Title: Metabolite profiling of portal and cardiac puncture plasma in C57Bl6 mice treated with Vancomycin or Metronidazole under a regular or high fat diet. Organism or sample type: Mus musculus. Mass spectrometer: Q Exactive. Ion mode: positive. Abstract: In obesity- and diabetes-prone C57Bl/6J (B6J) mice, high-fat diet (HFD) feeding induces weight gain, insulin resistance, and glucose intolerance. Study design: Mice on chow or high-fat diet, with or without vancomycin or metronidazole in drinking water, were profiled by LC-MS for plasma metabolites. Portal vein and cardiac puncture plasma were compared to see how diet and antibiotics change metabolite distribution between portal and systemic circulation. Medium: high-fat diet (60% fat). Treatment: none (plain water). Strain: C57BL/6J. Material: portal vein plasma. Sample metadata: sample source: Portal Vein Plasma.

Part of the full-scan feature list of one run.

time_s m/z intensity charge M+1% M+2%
378 126.028 6.3e5 - - -
378 464.310 3.4e5 - - -
378 333.124 2.3e5 - - -
378 171.079 1.8e5 - - -
379 126.017 1.5e6 - - -
379 80.024 4.6e5 - - -
379 143.154 4.5e5 - - -
379 286.272 4.2e5 - - -
379 237.085 3.3e5 - - -
379 573.729 2.3e5 3 77 -
379 256.174 1.9e5 - - -
379 189.029 1.9e5 - - -
379 136.086 1.8e5 - - -
379 141.000 3.2e5 - - -
379 467.295 2.8e5 - - -
379 80.020 2.2e5 - - -
379 75.099 2.1e5 - - -
380 195.122 1.0e6 - - -
380 300.199 2.7e5 - - -
380 331.121 2.3e5 - - -
380 100.075 1.9e5 - - -
380 169.985 9.1e5 - - -
380 173.164 4.4e5 - - -
380 100.111 3.2e5 - - -
380 132.101 2.8e5 - - -
380 123.091 2.4e5 - - -
380 139.122 4.8e5 - - -
380 145.169 3.7e5 - - -
380 257.094 2.7e5 - - -
381 87.055 2.0e5 - - -
381 476.304 1.4e6 1 21 6
381 438.295 6.0e5 1 29 -
381 204.061 2.4e5 - - -
381 325.110 1.8e5 - - -
381 327.065 1.6e6 - - -
381 423.268 8.4e5 1 22 -
381 266.083 2.2e5 - - -
381 458.311 2.1e5 - - -
381 365.103 5.6e5 - - -
381 151.096 5.6e5 - - -
381 360.147 4.8e5 1 8 -
381 198.184 4.2e5 1 19 -
381 349.119 3.0e5 - - -
381 196.153 2.1e5 - - -
382 191.081 1.8e6 1 11 -
382 173.070 5.1e5 - - -
382 481.259 2.2e5 1 18 -
382 548.272 2.0e5 - - -
382 527.293 7.3e5 1 18 -
383 207.112 6.1e5 1 16 -
383 455.331 1.8e5 - - -
383 192.088 2.3e5 - - -
383 328.069 2.0e5 - - -
383 579.191 3.3e5 1 38 -
383 296.093 2.5e5 - - -
383 104.061 5.5e5 - - -
383 565.279 4.0e5 1 38 -
383 103.053 2.7e5 - - -
383 351.179 1.8e5 - - -
384 472.187 2.2e5 - - -
384 115.122 1.8e5 - - -
384 220.062 1.8e5 - - -
384 604.141 2.0e6 1 30 26
384 425.078 1.7e6 - - -
384 560.324 1.0e6 1 29 -
384 121.064 6.5e5 - - -
384 626.122 4.4e5 - - -
384 524.272 3.9e5 - - -
384 544.167 3.7e5 1 34 -
384 554.380 1.9e5 - - -
384 226.052 2.4e6 1 11 -
384 484.187 2.0e5 - - -
384 121.087 2.0e5 - - -
384 504.304 5.5e5 - - -
385 244.082 9.8e5 - - -
385 138.091 3.6e5 - - -
385 426.081 3.4e5 - - -
385 122.096 3.2e5 - - -
385 258.190 2.5e5 - - -
385 480.306 2.7e6 1 25 -
385 171.185 6.1e5 - - -
385 193.096 4.5e5 - - -
385 246.015 1.0e6 - - -
385 167.153 4.3e5 - - -
385 512.464 3.6e5 1 32 -
385 141.000 3.1e5 - - -
385 135.101 2.6e5 - - -
385 173.077 2.6e5 - - -
385 308.192 2.1e5 - - -
385 447.060 2.0e5 - - -
386 205.047 3.0e5 - - -
386 173.200 2.7e5 - - -
386 244.226 2.6e5 - - -
386 217.103 2.7e5 - - -
386 205.096 3.7e5 - - -
386 272.231 3.9e5 - - -
386 261.129 1.8e5 - - -
387 264.050 7.4e5 - - -
387 124.086 4.7e5 - - -
387 315.135 1.1e6 1 15 4
387 500.272 3.8e5 1 31 -
387 116.106 2.1e5 - - -
387 475.224 2.1e5 1 35 -
388 476.272 7.9e5 1 20 -
388 441.279 6.0e5 1 17 -
388 220.135 5.2e5 - - -
388 385.376 3.1e5 - - -
388 468.342 1.9e5 - - -
388 443.295 1.9e6 1 20 -
388 762.459 4.4e5 1 53 -
388 198.096 2.6e5 - - -
388 617.350 7.8e5 1 39 -
388 77.293 3.8e5 - - -
389 120.080 1.8e6 1 11 -
389 353.142 8.5e5 - - -
389 639.331 8.5e5 - - -
389 661.313 2.1e5 - - -
389 264.194 2.8e5 - - -
389 90.275 2.4e5 - - -
389 114.091 2.1e5 - - -
389 786.591 1.9e5 - - -
390 450.285 4.8e5 - - -
390 640.335 2.8e5 - - -
390 409.288 2.4e6 1 22 -
390 118.064 2.7e5 - - -
390 367.267 2.3e5 - - -
390 156.137 2.2e5 - - -
390 171.148 1.3e6 1 10 -
390 100.111 7.0e5 - - -
390 214.154 6.4e5 - - -
390 87.055 1.8e5 - - -
391 449.282 2.3e6 - - -
391 156.101 5.5e5 - - -
391 128.106 4.5e5 - - -
391 100.075 2.3e5 - - -
391 254.196 2.1e5 - - -
391 114.066 1.2e6 - - -
391 272.206 9.4e5 1 16 -
391 394.182 9.1e5 - - -
391 106.823 4.0e5 - - -
392 101.070 7.4e5 1 3 -
392 90.976 4.5e5 - - -
392 146.153 3.2e5 - - -
392 396.179 3.1e5 - - -
392 173.077 2.7e5 - - -
392 102.127 8.8e5 - - -
392 115.069 4.3e5 - - -
392 214.655 1.9e5 - - -
392 399.305 9.6e5 1 22 -
393 204.040 1.9e5 - - -
393 200.073 5.9e5 1 10 -
393 201.068 3.0e5 - - -
393 240.179 2.2e5 - - -
394 160.132 5.8e5 - - -
394 115.069 2.6e6 1 2 -
394 790.566 2.2e6 1 52 -
394 520.330 7.9e5 1 26 -
394 289.045 5.1e5 1 6 49
394 86.071 3.8e5 - - -
394 456.402 3.0e5 1 36 -
394 115.063 7.9e5 1 3 -
394 790.603 7.7e5 1 50 7
395 249.105 8.3e5 - - -
395 604.350 5.2e5 1 31 -
395 354.182 8.0e5 - - -
395 173.070 7.4e5 1 10 -
395 415.300 4.6e5 - - -
395 454.386 4.5e5 1 30 -
395 766.603 3.2e5 1 52 -
395 766.568 2.4e6 1 49 -
397 86.949 1.0e6 - - -
397 86.948 6.2e5 - - -
397 89.617 2.3e5 - - -
397 794.598 2.5e6 1 48 -
397 427.386 1.9e5 1 16 -
398 86.950 2.7e6 - - -
398 448.339 2.6e5 - - -
399 87.062 2.5e6 - - -
399 792.582 1.3e6 1 49 -
399 159.091 5.1e5 - - -
399 87.173 4.4e5 - - -
399 794.560 3.6e5 1 63 -
399 227.077 2.5e5 - - -
399 796.612 1.2e6 1 42 -
399 792.545 3.4e5 1 62 -
399 146.059 2.0e5 - - -
399 87.060 2.3e6 - - -
399 87.172 4.1e5 - - -
400 428.371 1.4e6 1 29 -
400 195.639 4.4e5 - - -
400 234.068 1.8e6 1 11 -
400 768.547 5.7e5 1 39 -
400 778.531 3.4e5 - - -
400 102.127 3.1e5 - - -
400 195.889 1.9e5 - - -
401 798.589 7.6e5 1 34 -
401 742.570 5.7e5 1 49 -
401 196.142 2.1e5 - - -
401 754.531 3.9e5 - - -
402 87.174 1.8e6 - - -
